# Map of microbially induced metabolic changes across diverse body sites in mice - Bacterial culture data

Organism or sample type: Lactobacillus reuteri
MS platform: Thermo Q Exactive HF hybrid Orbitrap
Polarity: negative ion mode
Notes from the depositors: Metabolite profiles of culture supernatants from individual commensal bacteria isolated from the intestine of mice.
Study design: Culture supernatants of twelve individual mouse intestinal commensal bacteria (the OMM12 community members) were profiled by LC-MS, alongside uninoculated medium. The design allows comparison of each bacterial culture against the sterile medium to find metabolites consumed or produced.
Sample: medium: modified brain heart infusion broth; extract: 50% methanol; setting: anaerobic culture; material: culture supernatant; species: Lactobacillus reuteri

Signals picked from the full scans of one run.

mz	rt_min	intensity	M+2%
185.056	6.21	1.8e5	-
328.150	6.21	1.7e5	-
258.914	6.25	3.1e5	-
112.963	6.25	1.2e5	-
290.970	6.25	1.2e5	-
157.011	6.26	2.6e5	-
113.007	6.27	1.3e5	-
112.963	6.29	1.5e5	-
113.007	6.31	1.6e5	-
247.808	6.32	5.0e5	-
112.963	6.34	1.2e5	-
326.902	6.35	3.1e5	-
394.889	6.36	4.9e5	-
317.950	6.36	2.3e5	-
354.007	6.36	2.2e5	40
113.007	6.36	1.9e5	-
112.963	6.36	1.7e5	-
233.103	6.37	1.3e6	-
489.269	6.37	1.7e5	-
112.985	6.39	3.0e7	1
248.959	6.39	6.0e6	2
316.946	6.39	4.3e6	-
180.972	6.39	3.7e6	1
384.933	6.39	2.3e6	2
452.921	6.39	1.5e6	3
588.895	6.39	6.1e5	4
604.869	6.39	4.0e5	7
656.882	6.39	2.4e5	-
672.856	6.39	2.3e5	7
462.876	6.39	1.4e5	-
520.908	6.40	9.2e5	4
468.894	6.40	8.1e5	7
536.882	6.40	5.7e5	8
724.869	6.40	1.2e5	-
113.988	6.41	6.3e5	-
113.007	6.43	1.9e5	-
112.963	6.45	2.0e5	-
620.843	6.45	1.3e5	-
332.920	6.46	1.1e6	8
264.933	6.46	9.4e5	-
400.907	6.46	8.0e5	-
249.807	6.46	2.2e5	-
484.868	6.46	1.9e5	15
552.855	6.46	1.6e5	14
348.894	6.50	1.8e5	-
113.007	6.50	1.5e5	-
229.082	6.51	3.1e5	-
297.069	6.51	1.3e5	-
113.008	6.53	1.5e5	-
213.123	6.54	1.5e5	-
128.959	6.56	1.4e6	-
91.003	6.56	4.7e5	1
225.060	6.56	3.0e5	-
416.881	6.56	1.7e5	-
113.007	6.56	1.6e5	-
112.963	6.56	1.2e5	-
196.946	6.59	2.3e5	7
113.008	6.60	1.3e5	-
113.007	6.62	1.6e5	-
261.123	6.62	1.4e5	-
398.090	6.63	1.7e5	-
155.873	6.64	7.6e5	-
157.871	6.64	3.1e5	-
157.870	6.64	2.2e5	-
224.802	6.64	1.3e5	-
112.963	6.64	1.2e5	-
238.930	6.65	6.0e5	-
306.918	6.65	3.6e5	-
296.889	6.65	3.5e5	-
240.928	6.65	1.6e5	-
254.904	6.65	1.3e5	-
322.891	6.65	1.3e5	-
374.905	6.65	1.2e5	-
118.930	6.66	2.2e5	-
180.899	6.66	2.2e5	-
207.836	6.67	2.2e5	-
205.839	6.67	2.1e5	-
197.807	6.68	5.6e6	47
195.810	6.68	4.4e6	-
201.801	6.68	5.3e5	-
282.776	6.68	4.0e5	-
286.770	6.68	3.9e5	-
193.815	6.68	2.6e5	-
342.732	6.68	2.3e5	-
344.729	6.68	2.1e5	-
168.857	6.68	2.0e5	-
400.690	6.68	1.5e5	-
402.687	6.68	1.2e5	-
340.735	6.68	1.2e5	-
300.747	6.68	1.2e5	-
92.928	6.69	1.6e7	-
96.922	6.69	1.8e6	-
268.800	6.69	1.6e6	-
150.886	6.69	1.5e6	-
266.802	6.69	9.6e5	-
210.841	6.69	8.3e5	-
208.844	6.69	6.3e5	-
284.773	6.69	6.2e5	-
326.758	6.69	4.2e5	-
212.838	6.69	3.9e5	-
328.755	6.69	3.1e5	-
166.860	6.69	2.3e5	-
226.815	6.69	2.2e5	-
324.761	6.69	2.1e5	-
384.716	6.69	1.8e5	-
224.818	6.69	1.7e5	-
386.713	6.69	1.6e5	-
94.925	6.70	1.1e7	-
152.883	6.70	1.4e6	-
108.901	6.70	1.1e6	-
110.898	6.70	7.2e5	-
134.864	6.70	4.2e5	-
160.841	6.71	1.4e7	-
162.838	6.71	1.4e7	32
158.846	6.71	9.0e5	-
132.867	6.71	6.9e5	-
166.832	6.71	4.2e5	-
161.842	6.71	3.1e5	-
134.865	6.71	2.7e5	-
499.202	6.72	1.4e5	-
92.944	6.72	1.2e5	-
270.797	6.73	9.8e5	-
154.880	6.73	4.8e5	-
330.752	6.73	1.3e5	-
288.767	6.73	1.3e5	-
164.071	6.74	1.3e6	-
272.794	6.74	2.9e5	-
320.074	6.74	2.7e5	33
232.058	6.75	2.5e5	-
269.080	6.76	5.5e5	30
229.118	6.76	1.3e5	-
233.103	6.77	4.8e5	4
257.077	6.79	9.2e5	-
276.831	6.80	2.1e5	-
160.915	6.80	2.0e5	-
102.956	6.81	4.6e6	-
104.953	6.81	1.6e6	-
278.828	6.81	2.6e5	-
220.870	6.81	2.4e5	-
218.873	6.81	2.3e5	-
162.912	6.81	1.2e5	-
280.825	6.82	1.2e5	-
130.087	6.83	2.3e6	-
255.959	6.84	1.1e5	-
383.228	6.85	5.7e5	1
215.032	6.85	2.1e5	-
288.857	6.85	2.0e5	-
230.899	6.88	2.0e5	-
225.060	6.88	1.2e5	-
168.066	6.89	3.9e5	-
170.943	6.89	3.7e5	31
296.889	6.89	2.8e5	65
238.930	6.92	6.5e5	33
306.918	6.92	4.7e5	35
528.280	6.92	4.1e5	4
374.905	6.92	1.9e5	31
322.891	6.92	1.3e5	-
198.074	6.94	5.5e5	-
276.016	6.94	1.8e5	-
112.985	6.95	1.8e7	1
113.988	6.95	3.9e5	-
157.011	6.95	1.6e5	-
180.972	6.96	1.6e6	-
400.907	6.96	1.9e5	3
248.959	6.97	2.1e6	1
316.946	6.97	1.2e6	2
384.934	6.97	4.7e5	2
264.933	6.97	3.4e5	7
332.920	6.97	3.0e5	7
452.921	6.97	2.2e5	-
468.894	6.97	1.3e5	8
191.994	6.99	1.4e5	-
124.007	7.00	5.4e5	4
271.069	7.03	1.5e6	1
203.082	7.03	9.5e5	1
339.056	7.03	6.8e5	-
287.043	7.03	1.9e5	5
407.043	7.04	2.5e5	-
57.975	7.04	1.5e5	-
355.030	7.04	1.4e5	6
475.030	7.04	1.3e5	-
326.902	7.05	1.4e5	-
207.088	7.09	2.9e5	-
252.145	7.10	5.0e5	-
298.151	7.11	1.6e5	-
148.043	7.12	2.0e6	4
216.030	7.12	1.6e6	4
284.017	7.12	3.7e5	5
352.004	7.12	1.6e5	4
157.871	7.20	1.9e5	-
190.928	7.21	8.7e5	1
146.938	7.21	5.4e5	-
215.066	7.23	9.4e5	1
155.873	7.23	6.9e5	-
157.871	7.23	2.7e5	-
398.090	7.23	2.5e5	7
178.880	7.23	2.5e5	43
283.053	7.23	2.4e5	-
258.914	7.23	1.7e5	-
331.106	7.23	1.1e5	-
247.809	7.24	1.4e5	-
499.202	7.27	1.4e5	-
243.061	7.30	3.7e5	1
91.003	7.31	4.0e5	-
286.176	7.31	2.9e5	-
231.134	7.36	1.3e5	-
262.001	7.39	1.8e5	5
184.058	7.40	3.9e5	-
180.066	7.41	1.5e6	1
248.053	7.41	1.2e6	1
116.071	7.41	8.9e5	-
316.040	7.41	2.5e5	1
264.027	7.41	2.0e5	6
383.121	7.41	1.2e5	-
201.124	7.45	1.6e5	-
330.202	7.46	2.8e5	1
252.145	7.49	4.0e5	-
298.151	7.49	2.7e5	-
162.076	7.49	2.1e5	-
401.128	7.49	1.2e5	-
134.864	7.51	1.1e5	-
330.103	7.55	1.5e6	6
305.017	7.55	4.9e5	-
91.003	7.58	4.4e5	-
247.809	7.59	1.2e5	-
328.044	7.59	1.2e5	-
178.880	7.60	1.8e5	-
316.946	7.61	1.9e5	-
248.959	7.63	4.1e5	-
560.273	7.66	2.6e5	4
187.108	7.70	9.4e5	1
255.095	7.70	1.6e5	-
91.003	7.73	4.1e5	-
291.145	7.74	1.4e5	-
221.092	7.75	3.6e5	-
273.155	7.78	5.9e5	1
319.161	7.78	3.0e5	-
190.928	7.80	8.9e5	-
146.938	7.80	6.2e5	-
231.931	7.80	4.1e5	-
102.948	7.80	1.6e5	-
258.914	7.80	1.2e5	-
489.233	7.82	1.6e5	2
217.118	7.83	6.8e5	-
187.108	7.84	8.2e5	1
473.205	7.84	7.5e5	4
316.186	7.84	2.4e5	-
344.181	7.84	2.0e5	-
231.134	7.84	1.6e5	-
157.871	7.88	2.0e5	-
157.871	7.89	1.5e5	-
91.003	7.90	4.0e5	-
259.129	7.92	4.2e5	-
91.003	7.94	4.0e5	-
256.093	7.94	3.2e5	1
224.802	7.94	1.4e5	-
132.867	7.95	2.3e5	-
134.864	7.95	1.4e5	-
258.145	7.97	1.9e5	-
302.171	7.97	1.6e5	-
173.092	7.99	1.3e6	-
241.079	7.99	2.0e5	-
332.181	8.00	2.7e5	-
118.050	8.03	3.4e6	1
186.038	8.03	8.6e5	1
259.090	8.03	3.1e5	-
728.342	8.03	1.7e5	7
74.024	8.03	1.6e5	-
387.113	8.04	5.8e6	2
460.165	8.04	7.5e5	3
301.150	8.04	3.0e5	-
455.100	8.04	2.6e5	-
205.064	8.04	2.2e5	-
288.155	8.04	2.0e5	-
330.166	8.04	1.8e5	-
88.040	8.04	1.7e5	-
426.123	8.04	1.2e5	-
259.129	8.05	1.6e6	1
650.386	8.05	6.0e5	5
91.003	8.05	4.3e5	-
203.103	8.05	3.9e5	-
217.118	8.08	3.8e5	-
342.165	8.09	2.0e5	-
245.113	8.10	8.8e5	1
318.166	8.10	5.6e5	-
132.867	8.10	1.7e5	-
185.092	8.10	1.6e5	-
369.213	8.10	1.5e5	-
316.150	8.10	1.3e5	-
160.841	8.12	5.1e5	-
162.838	8.12	4.5e5	-
173.092	8.12	3.1e5	-
288.155	8.12	2.3e5	-
126.880	8.12	1.7e5	-
164.835	8.12	1.5e5	-
666.344	8.12	1.2e5	5
506.234	8.13	7.1e5	2
583.307	8.13	1.7e5	-
576.232	8.14	2.9e5	-
88.040	8.14	2.1e5	-
682.376	8.14	2.0e5	-
130.062	8.14	1.6e5	-
330.165	8.14	1.2e5	-
258.145	8.15	3.0e5	-
244.129	8.15	2.0e5	-
274.140	8.17	2.3e5	-
126.880	8.18	1.6e5	-
104.035	8.19	2.9e6	-
172.022	8.19	5.3e5	-
245.113	8.19	4.6e5	-
231.059	8.19	3.3e5	-
74.024	8.19	1.5e5	-
131.046	8.20	1.4e6	1
304.150	8.20	3.8e5	-
231.097	8.20	2.0e5	-
315.166	8.20	1.6e5	-
199.033	8.20	1.6e5	-
342.165	8.20	1.4e5	-
113.035	8.20	1.3e5	-
159.077	8.22	2.5e5	-
215.103	8.22	1.9e5	-
145.061	8.22	1.9e5	-
426.234	8.23	3.1e5	-
288.155	8.23	1.7e5	-
301.150	8.24	5.0e5	-
162.838	8.24	4.8e5	-
160.841	8.24	4.7e5	-
190.928	8.24	4.0e5	-
146.938	8.24	2.9e5	-
164.835	8.24	1.5e5	-
170.870	8.24	1.4e5	-
126.880	8.24	1.3e5	-
574.333	8.26	2.7e5	4
672.334	8.27	2.7e5	5
655.256	8.27	1.4e5	-
260.124	8.28	9.3e5	-
442.229	8.28	2.4e5	-
626.295	8.31	4.6e5	-
164.038	8.31	1.7e5	-
128.035	8.32	7.0e5	-
189.087	8.32	5.4e5	-
102.056	8.32	4.5e5	-
243.097	8.32	4.0e5	-
168.027	8.32	1.2e5	-
146.045	8.33	8.9e6	1
219.098	8.33	7.5e5	-
145.061	8.33	7.2e5	-
558.276	8.33	2.6e5	-
214.032	8.33	2.5e5	-
517.213	8.33	1.5e5	-
374.155	8.33	1.2e5	-
245.042	8.33	1.2e5	-
345.176	8.36	6.0e5	-
91.003	8.37	4.0e5	-
265.093	8.37	2.7e5	-
387.187	8.37	2.6e5	-
174.088	8.38	1.6e6	-
131.082	8.38	8.5e5	-
217.082	8.38	5.1e5	-
580.308	8.38	3.7e5	-
242.075	8.38	1.4e5	-
175.072	8.39	8.0e5	-
131.046	8.39	1.1e5	-
242.114	8.41	2.2e5	-
499.250	8.41	1.4e5	-
205.082	8.42	2.4e5	-
247.092	8.42	1.7e5	-
214.048	8.42	1.5e5	-
359.156	8.44	2.4e5	-
256.129	8.46	6.7e5	-
228.098	8.46	5.2e5	-
216.098	8.46	1.2e5	-
364.197	8.47	2.0e6	-
227.114	8.47	4.7e5	-
267.145	8.48	6.8e5	-
233.077	8.48	2.1e5	-
275.087	8.49	1.8e5	-
118.924	8.49	1.5e5	-
317.145	8.51	8.4e5	-
395.203	8.51	1.3e5	-
132.030	8.52	1.2e6	1
302.100	8.52	2.8e5	-
258.181	8.53	3.4e5	-
303.130	8.53	2.6e5	-
474.182	8.53	1.9e5	-
524.245	8.53	1.8e5	-
523.323	8.53	1.6e5	-
232.093	8.53	1.5e5	-
354.177	8.54	2.1e5	3
334.124	8.54	1.7e5	-
171.006	8.56	1.0e6	1
91.003	8.56	3.9e5	-
274.103	8.56	2.2e5	-
154.062	8.57	2.6e6	-
444.227	8.57	4.4e5	-
395.203	8.57	3.7e5	-
253.129	8.57	1.9e5	-
371.156	8.57	1.3e5	-
134.894	8.58	1.8e5	-
244.165	8.61	6.3e5	-
